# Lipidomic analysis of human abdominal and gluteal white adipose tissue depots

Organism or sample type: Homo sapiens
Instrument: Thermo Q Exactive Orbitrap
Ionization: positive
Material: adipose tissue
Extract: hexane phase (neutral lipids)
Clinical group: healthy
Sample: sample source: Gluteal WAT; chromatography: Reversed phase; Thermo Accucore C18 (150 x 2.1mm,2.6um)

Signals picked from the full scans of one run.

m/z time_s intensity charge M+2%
753.5460 843 2.8e5 - -
795.6895 843 1.4e5 - -
493.3896 843 1.0e5 - -
727.5287 846 1.6e6 1 -
734.6298 846 1.5e6 1 -
657.5815 846 4.0e5 - -
745.5966 846 3.8e5 1 -
787.5864 846 3.4e5 1 -
298.3474 846 1.5e5 - -
588.5531 846 1.2e5 - -
478.8447 846 1.1e5 - -
836.7717 846 9.3e4 - -
902.7485 848 2.2e5 1 -
852.7303 848 1.6e5 - -
826.7121 848 1.1e5 - -
670.5626 848 1.0e5 - -
490.3756 848 1.0e5 - -
740.6410 851 5.0e5 1 -
755.6554 851 3.3e5 - -
777.6393 851 3.2e5 - -
383.3160 851 2.8e5 - -
515.8929 851 2.4e5 - -
583.8804 851 1.8e5 - -
410.8571 851 1.7e5 - -
411.1198 851 1.1e5 - -
571.9319 851 1.1e5 - -
571.4618 851 9.7e4 - -
825.7763 851 9.4e4 - -
280.2356 851 9.3e4 - -
358.8547 851 8.8e4 - -
333.3004 851 8.7e4 - -
301.9008 851 8.5e4 - -
429.2409 854 8.9e5 1 -
701.4102 854 6.9e5 1 -
681.4224 854 3.0e5 1 34
379.9172 854 3.0e5 - -
626.5739 854 2.7e5 - -
365.1062 854 2.3e5 - -
709.5149 854 2.0e5 - -
324.2175 854 1.3e5 - -
388.2549 854 1.3e5 - -
372.1367 854 1.2e5 - -
285.2066 854 1.1e5 - -
637.9724 854 1.1e5 - -
255.1597 854 1.1e5 - -
372.1668 854 9.7e4 - -
412.8541 854 9.3e4 - -
719.8558 854 9.2e4 - -
278.8937 854 8.6e4 - -
620.5988 856 3.9e5 - -
858.7204 856 1.7e5 1 -
507.1389 856 1.3e5 - -
795.7277 856 1.1e5 - -
317.1156 856 1.1e5 - -
265.2168 856 1.1e5 - -
464.8954 856 1.1e5 - -
268.1994 856 9.3e4 - -
415.1065 856 9.3e4 - -
505.8646 859 1.7e5 - -
929.7658 859 1.3e5 - -
290.8671 859 1.1e5 - -
370.2958 859 1.1e5 - -
414.1838 859 9.5e4 - -
593.9459 862 1.1e5 - -
451.2311 864 3.2e5 - -
351.0999 864 2.5e5 - -
352.2466 864 1.2e5 - -
536.1673 864 1.2e5 - -
782.5841 867 9.6e5 1 -
756.6148 867 8.0e5 1 -
765.5576 867 5.8e5 1 -
761.5708 867 5.6e5 1 -
787.5397 867 5.5e5 - -
260.9931 867 3.1e5 - -
782.6297 867 2.3e5 1 -
863.6757 867 1.5e5 - -
537.3962 870 3.4e5 1 -
302.1449 870 1.7e5 - -
641.8392 870 1.2e5 - -
298.2463 870 8.2e4 - -
425.2156 873 2.1e5 - -
710.5944 873 1.1e5 - -
385.1547 873 8.7e4 - -
694.5997 875 8.9e5 1 -
335.1258 875 7.3e5 1 -
699.5553 875 5.7e5 1 -
715.5294 875 1.6e5 - -
559.5184 875 1.1e5 - -
479.2629 875 8.6e4 - -
342.3738 875 8.2e4 - -
301.1415 878 8.8e5 - -
720.6152 878 3.1e5 1 -
592.6045 878 2.8e5 - -
725.5709 878 2.4e5 - -
299.1106 878 2.2e5 - -
889.6916 878 1.5e5 - -
311.2579 878 9.7e4 - -
668.5843 881 1.3e6 1 -
673.5398 881 8.3e5 1 -
393.2992 881 5.3e5 1 -
666.6050 881 5.1e5 1 -
671.5610 881 4.4e5 - -
441.2985 881 3.6e5 - -
469.3301 881 1.5e5 - -
385.2108 881 9.2e4 - -
411.1732 883 8.7e4 - -
915.7077 886 1.4e5 - -
255.2324 886 1.4e5 - -
787.6403 886 1.4e5 - -
910.7538 886 1.3e5 - -
508.5464 889 3.0e5 - -
884.7372 889 1.4e5 - -
442.3024 889 1.1e5 - -
256.2640 889 1.1e5 - -
417.3466 889 1.1e5 - -
490.8705 889 9.2e4 - -
890.6951 889 9.1e4 - -
677.5131 891 6.2e5 1 -
784.6447 891 5.0e5 1 -
799.6430 891 9.9e4 - -
789.6007 894 3.3e5 1 -
744.6146 897 1.8e6 1 17
834.7194 897 1.6e6 - -
654.6173 897 1.2e6 1 -
749.5700 897 9.0e5 1 15
758.6307 897 8.5e5 1 -
638.6571 897 7.5e5 1 -
763.5862 897 5.4e5 1 -
765.5446 897 3.8e5 - -
772.6442 897 3.5e5 1 -
634.6144 897 2.6e5 - -
668.6183 897 1.2e5 - -
514.4105 897 1.1e5 - -
783.6903 897 1.1e5 - -
702.5396 897 9.6e4 - -
839.6742 899 1.5e6 1 -
922.7717 899 1.5e5 - -
268.2123 899 1.1e5 - -
427.8475 899 9.4e4 - -
288.2539 899 9.2e4 - -
808.7036 902 8.7e5 1 -
813.6585 902 8.0e5 1 -
718.5992 902 7.5e5 1 -
723.5546 902 3.6e5 - -
781.5584 902 1.3e5 - -
546.8327 902 1.0e5 - -
642.5331 902 9.1e4 - -
835.7227 905 8.4e5 - -
619.5284 905 7.5e5 - -
614.5724 905 3.4e5 - -
801.6001 905 2.7e5 - -
855.6473 905 1.8e5 - -
437.3631 905 1.5e5 - -
817.5747 905 1.4e5 - -
659.4831 905 1.3e5 - -
770.6301 907 1.5e6 1 -
860.7348 907 1.5e6 1 -
865.6902 907 1.4e6 1 -
904.7611 907 9.7e5 - -
775.5852 907 6.7e5 1 -
796.6447 907 5.1e5 1 -
791.5602 907 2.6e5 - -
798.6596 907 2.5e5 - -
881.6630 907 1.9e5 1 -
952.7610 907 1.4e5 - -
313.3664 907 1.1e5 - -
370.2955 910 1.2e5 - -
755.5606 913 1.7e6 1 18
878.7451 913 7.6e5 1 -
648.6301 913 5.4e5 - -
909.7196 913 4.1e5 1 -
336.3113 913 1.1e5 - -
781.5768 915 9.0e5 - -
935.7342 915 3.4e5 1 -
883.7036 915 3.3e5 1 -
437.8761 915 2.4e5 - -
812.7306 915 1.6e5 - -
411.3476 915 1.2e5 - -
781.6745 915 1.2e5 - -
285.2064 915 1.2e5 - -
272.9447 915 1.1e5 - -
930.7767 918 9.4e5 1 -
852.7294 918 3.9e5 - -
853.7312 918 3.6e5 - -
778.6561 918 3.3e5 1 -
304.1549 918 9.9e4 - -
628.6012 921 1.8e6 1 -
905.7642 921 5.8e5 - -
815.6725 921 4.0e5 1 -
409.3317 924 8.5e5 - -
917.7221 924 7.9e5 1 -
577.5208 924 5.6e5 1 -
269.2116 924 5.0e5 - -
383.3159 924 4.9e5 - -
822.6615 924 4.5e5 1 -
754.6549 924 3.3e5 1 -
794.6874 924 3.2e5 1 -
537.5721 924 2.4e5 - -
799.6399 924 2.1e5 - -
267.1724 924 1.4e5 - -
